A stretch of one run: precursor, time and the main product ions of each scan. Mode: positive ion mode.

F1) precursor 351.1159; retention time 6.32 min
351.117 <100>
233.078 <13>
105.033 <9>
215.019 <8>
197.008 <8>
149.059 <7>
136.998 <6>
349.192 <6>

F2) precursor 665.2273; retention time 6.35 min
351.116 <100>
337.100 <72>
352.119 <22>
338.104 <15>

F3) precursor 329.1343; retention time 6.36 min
149.058 <100>
163.073 <62>
119.047 <44>
105.032 <30>
164.077 <6>
120.052 <5>
150.061 <4>
91.056 <3>

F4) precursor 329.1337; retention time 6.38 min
149.057 <100>
163.073 <45>
105.033 <27>
119.046 <25>
150.060 <8>

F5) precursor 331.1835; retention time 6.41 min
149.056 <100>
163.074 <27>
105.032 <17>
119.048 <13>
150.061 <7>

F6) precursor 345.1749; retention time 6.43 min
345.175 <100>
105.032 <41>
289.112 <34>
163.072 <34>
233.050 <14>
215.043 <11>
164.078 <7>
119.048 <7>
149.056 <6>
154.929 <5>
172.938 <4>
190.953 <4>
228.972 <4>
106.034 <4>
290.116 <3>
341.104 <3>

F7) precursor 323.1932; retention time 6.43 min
136.997 <100>
155.007 <13>
109.003 <11>
138.000 <4>
211.068 <3>

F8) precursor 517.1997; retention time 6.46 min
149.057 <100>
105.031 <12>
150.060 <12>
193.084 <6>
113.058 <4>
233.076 <3>

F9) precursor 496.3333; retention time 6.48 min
184.070 <100>
104.105 <22>
496.333 <20>
185.075 <7>
124.997 <6>
478.323 <5>
313.269 <3>
86.096 <3>

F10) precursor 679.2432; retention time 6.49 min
365.130 <100>
337.099 <59>
366.134 <18>
338.102 <12>
367.139 <4>

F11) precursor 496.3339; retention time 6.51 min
184.070 <100>
496.334 <22>
104.106 <19>
185.075 <9>
124.996 <7>
313.272 <7>
86.095 <5>
478.316 <3>

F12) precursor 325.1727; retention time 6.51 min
136.997 <100>
156.986 <65>
138.977 <29>
98.983 <26>
109.002 <11>
110.982 <11>
155.007 <11>
223.068 <5>
195.079 <5>
138.000 <5>
105.032 <4>
213.051 <4>
197.005 <4>
211.067 <3>
178.998 <3>

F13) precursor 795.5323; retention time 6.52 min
795.534 <100>
793.467 <3>
337.103 <1>
227.123 <1>

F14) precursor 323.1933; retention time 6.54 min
136.997 <100>
156.986 <14>
155.007 <13>
138.976 <13>
98.984 <12>
109.001 <11>
211.072 <5>
223.070 <5>
195.076 <4>
215.019 <4>
138.001 <4>
105.032 <3>

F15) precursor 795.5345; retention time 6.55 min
795.534 <100>
793.454 <2>
365.130 <2>
792.439 <2>
163.072 <2>
451.165 <1>
435.083 <1>
481.210 <1>
451.297 <1>
191.104 <1>

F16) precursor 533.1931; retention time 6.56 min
503.131 <100>
362.122 <79>
105.032 <69>
163.072 <60>
504.135 <32>
363.125 <12>
521.141 <11>
215.019 <10>
399.106 <10>
505.133 <7>
164.075 <7>
197.008 <6>
106.035 <6>
359.074 <5>
178.998 <4>
149.057 <3>

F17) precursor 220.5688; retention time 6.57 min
215.018 <100>
105.034 <87>
197.009 <71>
178.999 <48>
150.982 <36>
160.988 <25>
95.048 <21>
168.991 <19>
77.039 <11>
212.982 <8>
216.022 <8>
116.998 <7>
106.035 <7>
56.969 <5>
209.017 <5>
132.965 <5>

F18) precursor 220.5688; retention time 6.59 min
215.017 <100>
105.032 <72>
197.008 <58>
178.997 <34>
150.981 <22>
160.986 <14>
168.992 <14>
216.022 <10>
95.048 <10>
77.038 <8>
106.037 <8>
151.984 <5>
198.011 <5>

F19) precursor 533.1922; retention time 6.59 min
503.129 <100>
362.121 <97>
105.032 <82>
163.072 <65>
504.133 <36>
521.142 <13>
363.122 <13>
215.019 <11>
399.107 <9>
505.135 <8>
531.358 <8>
164.076 <7>
106.035 <7>
359.076 <7>
301.105 <6>
522.146 <6>
197.009 <5>
178.996 <5>

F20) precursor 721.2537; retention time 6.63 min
365.129 <100>
379.109 <43>
163.072 <27>
366.134 <19>
380.113 <9>

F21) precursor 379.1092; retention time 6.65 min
163.072 <100>
105.031 <86>
164.075 <11>
106.034 <9>
379.106 <5>

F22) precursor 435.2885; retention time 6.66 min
155.067 <100>
157.083 <21>
173.078 <20>
163.129 <19>
156.071 <15>
105.031 <15>
111.042 <14>
163.072 <12>
89.060 <12>
217.105 <11>
261.127 <9>
145.122 <9>
317.189 <7>
255.154 <5>
405.151 <4>
263.125 <4>
387.150 <3>
101.094 <3>

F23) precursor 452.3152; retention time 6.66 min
155.067 <100>
295.068 <37>
163.130 <36>
145.118 <29>
317.187 <25>
217.105 <22>
89.060 <16>
157.081 <15>
105.030 <13>
331.144 <12>
149.055 <12>
156.072 <11>
173.078 <11>
163.026 <10>
255.149 <10>
158.087 <9>
111.041 <8>
311.041 <8>

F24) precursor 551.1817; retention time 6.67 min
149.057 <100>
150.060 <12>
105.032 <10>
193.083 <6>

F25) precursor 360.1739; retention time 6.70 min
163.072 <100>
105.032 <84>
215.018 <13>
164.076 <9>
197.008 <9>
106.035 <6>
178.998 <5>

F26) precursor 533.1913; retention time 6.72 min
163.072 <100>
362.121 <95>
503.129 <94>
105.032 <85>
399.104 <57>
301.103 <35>
521.140 <32>
504.133 <27>
381.094 <17>
400.108 <15>
215.019 <13>
164.076 <12>
363.124 <12>
197.008 <10>
522.143 <10>
106.035 <7>
505.135 <6>
240.086 <5>

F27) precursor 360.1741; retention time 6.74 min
163.072 <100>
105.032 <90>
215.018 <15>
197.008 <10>
164.075 <8>
178.998 <6>
106.035 <6>

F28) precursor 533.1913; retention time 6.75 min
163.072 <100>
503.129 <95>
362.121 <86>
105.032 <78>
399.104 <61>
301.103 <34>
504.133 <30>
521.139 <28>
381.094 <17>
400.109 <14>
215.018 <14>
164.075 <12>
363.124 <11>
197.008 <9>
522.142 <8>
149.056 <8>
106.035 <6>
505.134 <6>

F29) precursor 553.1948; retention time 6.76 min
553.195 <100>
149.057 <98>
333.088 <18>
431.159 <13>
150.059 <11>
105.032 <9>
193.082 <7>
163.071 <5>
432.164 <4>

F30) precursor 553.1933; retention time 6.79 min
553.194 <100>
149.056 <64>
333.088 <21>
431.158 <14>
105.031 <9>
163.073 <8>
193.080 <5>
150.059 <5>
334.090 <4>
432.159 <3>
550.314 <3>
551.315 <2>
251.068 <2>

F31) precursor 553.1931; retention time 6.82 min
553.193 <100>
333.088 <21>
149.055 <14>
431.161 <10>
551.311 <9>
133.082 <6>
551.645 <6>
121.063 <5>
163.070 <5>
550.309 <5>
177.108 <4>
432.159 <4>
407.198 <4>
334.089 <4>
105.030 <4>
550.639 <3>
451.222 <3>
165.088 <2>

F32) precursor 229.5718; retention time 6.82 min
215.018 <100>
197.007 <77>
105.032 <60>
178.998 <47>
160.989 <21>
95.047 <13>
77.037 <9>
106.035 <7>
198.011 <6>
216.022 <6>
56.969 <5>

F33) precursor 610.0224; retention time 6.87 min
608.005 <100>
608.339 <89>
133.083 <42>
177.110 <22>
89.058 <21>
451.221 <20>
144.073 <19>
247.200 <18>
121.062 <17>
407.196 <16>
102.065 <13>
166.087 <12>
495.245 <11>
147.076 <11>
291.225 <10>
363.171 <9>
146.090 <8>
124.077 <8>

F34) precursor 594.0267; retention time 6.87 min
133.083 <100>
89.058 <55>
247.199 <54>
451.221 <43>
121.062 <39>
177.108 <37>
407.196 <32>
166.087 <30>
495.247 <29>
144.074 <28>
291.227 <23>
165.088 <22>
102.065 <18>
147.077 <18>
221.134 <17>
124.079 <17>
149.092 <13>
248.205 <13>

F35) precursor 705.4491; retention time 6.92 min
365.141 <100>
366.144 <19>
133.087 <15>
702.423 <14>
702.926 <11>
247.208 <9>
177.114 <7>
291.235 <6>
89.061 <6>
703.427 <5>
121.066 <4>
124.082 <3>
144.078 <3>

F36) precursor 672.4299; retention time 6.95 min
133.088 <100>
247.209 <74>
291.238 <64>
451.238 <54>
177.115 <50>
407.211 <48>
89.062 <44>
144.079 <41>
495.267 <35>
669.398 <34>
121.066 <28>
166.092 <26>
363.185 <21>
147.083 <19>
669.898 <19>
221.142 <17>
188.106 <17>
647.377 <16>

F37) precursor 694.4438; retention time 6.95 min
133.088 <100>
247.209 <70>
291.237 <56>
451.237 <56>
177.114 <55>
89.062 <47>
407.210 <40>
144.079 <39>
691.411 <38>
495.267 <33>
669.390 <29>
166.093 <25>
691.911 <24>
121.067 <21>
147.082 <20>
669.892 <20>
221.142 <18>
165.094 <18>

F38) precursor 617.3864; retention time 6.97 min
617.380 <100>
614.371 <11>
614.873 <8>
133.088 <7>
247.209 <4>
540.015 <4>
615.374 <4>
121.066 <4>
89.062 <4>
177.115 <3>
291.236 <2>
124.082 <2>
477.997 <2>
558.026 <2>
165.093 <2>
144.079 <2>
451.237 <1>
147.082 <1>

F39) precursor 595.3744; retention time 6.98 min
595.366 <100>
592.357 <12>
592.859 <8>
133.087 <6>
593.358 <5>
247.210 <5>
121.066 <4>
89.062 <3>
177.115 <3>
291.237 <2>
124.082 <2>
165.094 <2>
593.688 <2>
144.079 <2>
407.212 <2>
451.239 <1>
102.069 <1>
147.083 <1>

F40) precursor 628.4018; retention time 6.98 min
133.087 <100>
247.210 <80>
451.239 <60>
291.236 <57>
89.061 <53>
407.211 <52>
177.115 <50>
625.374 <41>
144.079 <37>
495.262 <34>
121.066 <33>
603.347 <30>
625.043 <25>
363.183 <23>
166.093 <23>
147.082 <21>
165.092 <20>
539.293 <19>

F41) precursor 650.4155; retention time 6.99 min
133.088 <100>
247.209 <95>
337.110 <82>
407.212 <58>
177.114 <57>
291.235 <55>
451.239 <54>
144.078 <51>
495.267 <44>
89.062 <43>
647.380 <35>
121.067 <31>
147.082 <29>
625.365 <28>
221.141 <25>
647.885 <23>
166.092 <22>
165.093 <22>

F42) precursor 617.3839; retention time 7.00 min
617.378 <100>
614.370 <11>
614.871 <8>
540.014 <8>
133.087 <7>
247.209 <4>
615.374 <4>
477.997 <3>
177.114 <3>
89.061 <3>
121.066 <3>
291.235 <3>
558.025 <3>
476.000 <2>
144.078 <2>
407.211 <2>
124.082 <2>
451.237 <1>

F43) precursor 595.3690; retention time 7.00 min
595.365 <100>
592.357 <11>
592.858 <8>
133.087 <6>
593.358 <4>
247.208 <4>
121.067 <4>
89.061 <3>
177.115 <3>
291.234 <2>
124.082 <2>
147.082 <2>
451.239 <2>
144.078 <2>
407.209 <2>
165.092 <1>
102.069 <1>
166.091 <1>

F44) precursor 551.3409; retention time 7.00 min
551.338 <100>
548.330 <13>
548.832 <9>
549.330 <7>
133.087 <6>
121.066 <5>
247.209 <4>
549.659 <4>
89.062 <3>
177.115 <3>
147.082 <2>
451.238 <2>
291.235 <2>
495.267 <2>
144.079 <2>
124.082 <1>
407.210 <1>
102.069 <1>

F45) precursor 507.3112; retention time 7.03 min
507.311 <100>
505.299 <21>
504.303 <19>
504.803 <14>
121.066 <8>
133.088 <7>
89.062 <5>
247.207 <5>
177.116 <4>
291.234 <3>
147.083 <2>
451.236 <2>
251.081 <2>
407.210 <2>
165.093 <2>
196.086 <2>
144.078 <2>
124.084 <2>

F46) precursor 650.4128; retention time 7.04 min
337.110 <100>
133.087 <37>
247.208 <31>
451.238 <22>
177.114 <22>
291.235 <20>
647.379 <19>
89.061 <18>
338.113 <17>
144.077 <16>
407.209 <16>
495.262 <15>
121.066 <15>
625.361 <14>
647.883 <14>
147.082 <11>
166.092 <11>
646.888 <9>

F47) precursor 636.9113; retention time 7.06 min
133.087 <100>
247.208 <65>
337.107 <65>
177.113 <52>
89.061 <51>
121.065 <39>
144.078 <35>
291.234 <35>
338.110 <30>
147.081 <30>
407.207 <28>
166.090 <25>
451.233 <24>
633.423 <21>
124.082 <21>
184.074 <18>
495.260 <17>
165.092 <16>

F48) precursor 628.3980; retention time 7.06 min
133.087 <100>
451.235 <60>
89.061 <57>
247.207 <51>
625.374 <49>
407.208 <47>
337.110 <47>
603.344 <47>
177.114 <46>
495.262 <40>
121.066 <39>
144.078 <38>
291.233 <35>
353.202 <34>
371.217 <28>
147.081 <25>
603.844 <23>
363.184 <20>

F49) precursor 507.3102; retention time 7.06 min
507.310 <100>
504.302 <12>
505.298 <11>
504.805 <11>
121.066 <7>
149.061 <6>
247.208 <5>
177.114 <4>
133.086 <4>
89.061 <3>
147.083 <2>
233.071 <2>
291.233 <2>
495.262 <2>
407.205 <2>
451.230 <2>
207.057 <2>
251.076 <2>

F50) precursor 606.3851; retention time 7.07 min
133.087 <100>
89.061 <70>
247.209 <69>
407.209 <61>
177.113 <61>
451.237 <61>
121.066 <56>
291.236 <52>
495.260 <50>
365.139 <46>
603.352 <39>
581.331 <36>
144.077 <36>
165.092 <36>
603.856 <33>
166.090 <26>
366.141 <26>
539.286 <21>

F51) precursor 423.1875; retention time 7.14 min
423.187 <100>
420.289 <32>
301.146 <30>
421.292 <9>
371.218 <6>
302.150 <5>
353.206 <4>
180.995 <2>
163.057 <2>
105.038 <2>
354.211 <1>
152.998 <1>
207.045 <1>

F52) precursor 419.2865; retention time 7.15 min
419.285 <100>
301.148 <5>
163.079 <4>
105.036 <4>
371.219 <4>
293.141 <3>
416.752 <2>
353.204 <2>
416.253 <1>
333.175 <1>
142.061 <1>
417.265 <1>
197.012 <1>
155.070 <1>
121.068 <1>
164.083 <1>

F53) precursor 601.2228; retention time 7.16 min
601.223 <100>
381.106 <24>
233.085 <16>
382.110 <6>
479.184 <5>
234.088 <3>
133.089 <3>
365.144 <2>
599.373 <2>
261.120 <2>
89.063 <1>
480.185 <1>
177.118 <1>
163.080 <1>
598.374 <1>

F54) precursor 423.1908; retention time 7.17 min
423.190 <100>
420.292 <35>
301.150 <28>
421.297 <9>
371.219 <8>
353.212 <6>
302.155 <4>
180.994 <4>
301.099 <2>
153.002 <2>

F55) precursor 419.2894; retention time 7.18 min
419.289 <100>
301.150 <6>
371.221 <5>
163.080 <4>
105.037 <3>
293.142 <2>
417.262 <2>
353.212 <2>
416.759 <2>
169.018 <2>
142.064 <2>
89.062 <1>
277.104 <1>
251.086 <1>
151.008 <1>
171.068 <1>
416.247 <1>
207.060 <1>

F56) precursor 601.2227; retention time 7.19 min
601.222 <100>
381.105 <18>
233.085 <15>
479.181 <13>
480.187 <4>
382.108 <4>
234.088 <2>
599.374 <2>
133.090 <2>
365.147 <1>
261.118 <1>
421.139 <1>
89.062 <1>
177.118 <1>
481.188 <1>
149.066 <1>
261.227 <1>
163.080 <1>

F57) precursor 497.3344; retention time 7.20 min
497.334 <100>
494.323 <12>
494.825 <10>
495.306 <8>
89.063 <3>
133.088 <3>
261.118 <2>
251.095 <2>
85.105 <1>
241.227 <1>
149.065 <1>
296.200 <1>
207.062 <1>
289.173 <1>
495.833 <1>
102.068 <1>
177.122 <1>
227.106 <1>

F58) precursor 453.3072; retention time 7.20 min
453.307 <100>
450.299 <35>
450.799 <33>
451.303 <8>
133.089 <7>
251.064 <7>
451.803 <4>
89.063 <4>
207.060 <4>
177.118 <3>
149.063 <3>
181.044 <3>
205.052 <3>
391.166 <3>
105.036 <2>
277.102 <2>
293.156 <2>
420.246 <2>

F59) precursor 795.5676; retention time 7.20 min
795.568 <100>
793.552 <1>
793.498 <1>
133.089 <1>

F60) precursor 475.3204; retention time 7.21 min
475.320 <100>
473.359 <83>
472.310 <23>
472.814 <14>
133.088 <4>
89.061 <4>
251.088 <3>

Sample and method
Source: Homo sapiens
Instrument: maXis
Preparation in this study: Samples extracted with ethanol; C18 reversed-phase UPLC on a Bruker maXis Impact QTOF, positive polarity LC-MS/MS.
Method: C18 RP-UPLC maXis Impact positive mode
Material: skin swab
Clinical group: healthy late preterm infant
